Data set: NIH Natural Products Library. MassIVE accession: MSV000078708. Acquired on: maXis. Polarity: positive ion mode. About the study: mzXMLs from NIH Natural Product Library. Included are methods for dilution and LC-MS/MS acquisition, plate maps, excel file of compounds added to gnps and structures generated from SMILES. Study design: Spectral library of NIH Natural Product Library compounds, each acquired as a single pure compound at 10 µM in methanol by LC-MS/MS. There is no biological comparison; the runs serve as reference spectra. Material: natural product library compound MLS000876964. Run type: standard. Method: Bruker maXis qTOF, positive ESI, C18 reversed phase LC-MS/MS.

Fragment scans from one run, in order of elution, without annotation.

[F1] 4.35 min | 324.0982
strong (>30%): 122.027 145.065 160.091 163.116 175.091 176.083 191.107 242.927
medium (5-30%): 105.072 140.064 146.067 149.063 161.092 308.185

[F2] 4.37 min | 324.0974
strong (>30%): 160.089 161.060 167.089 176.083 191.109
medium (5-30%): 115.054 121.062 128.066 137.062 145.067 159.084 160.170 161.089 189.084

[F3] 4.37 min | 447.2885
strong (>30%): 169.843 190.972 279.192 411.221 445.271 447.295
medium (5-30%): 145.102 207.120 213.113 214.118 338.042 362.046 419.997 445.322

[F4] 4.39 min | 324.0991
strong (>30%): 145.061 160.085 191.107
medium (5-30%): 105.133 129.008 139.069 147.079 159.084 161.091 176.087 177.083 196.094 207.899 306.088

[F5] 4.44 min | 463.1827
strong (>30%): 164.797 463.186
medium (5-30%): 231.082 255.891 294.927 304.322 319.054 322.297 339.108 352.856 359.157 369.004 461.197 461.296

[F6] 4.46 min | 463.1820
strong (>30%): 161.978 192.115 244.966 373.819 387.835 424.093 463.181
medium (5-30%): 148.094 165.099 175.039 175.914 243.973 249.802 328.840

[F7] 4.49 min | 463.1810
strong (>30%): 463.184
medium (5-30%): 179.035 188.067 189.109 208.925 213.001 261.111 299.095 316.992 378.404 424.168 448.157 461.211 461.279

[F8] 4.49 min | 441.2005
strong (>30%): 270.076 271.093 341.256
medium (5-30%): 184.058 195.100 203.998 243.099 267.120 272.124 308.912 319.061 323.220 342.264 392.187

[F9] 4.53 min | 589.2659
strong (>30%): 135.001 175.023 193.920 220.115 304.083 307.180 364.758 393.133 402.849 503.054 518.087 571.237 589.261
medium (5-30%): 191.104

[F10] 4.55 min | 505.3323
strong (>30%): 505.337
medium (5-30%): 107.975 127.062 159.074 188.961 196.998 249.218 283.043 314.894 332.717 341.252 393.484 409.113 438.790

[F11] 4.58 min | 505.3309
strong (>30%): 505.335
medium (5-30%): 135.121 281.702 335.358 339.119 353.890 356.113 365.907 374.978 441.533 447.277 451.141 461.344 487.371

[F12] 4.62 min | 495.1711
strong (>30%): 134.064 191.085 217.055 256.908 289.962 338.093 339.101 348.987 350.878 358.024 378.850 412.166 421.141 422.141
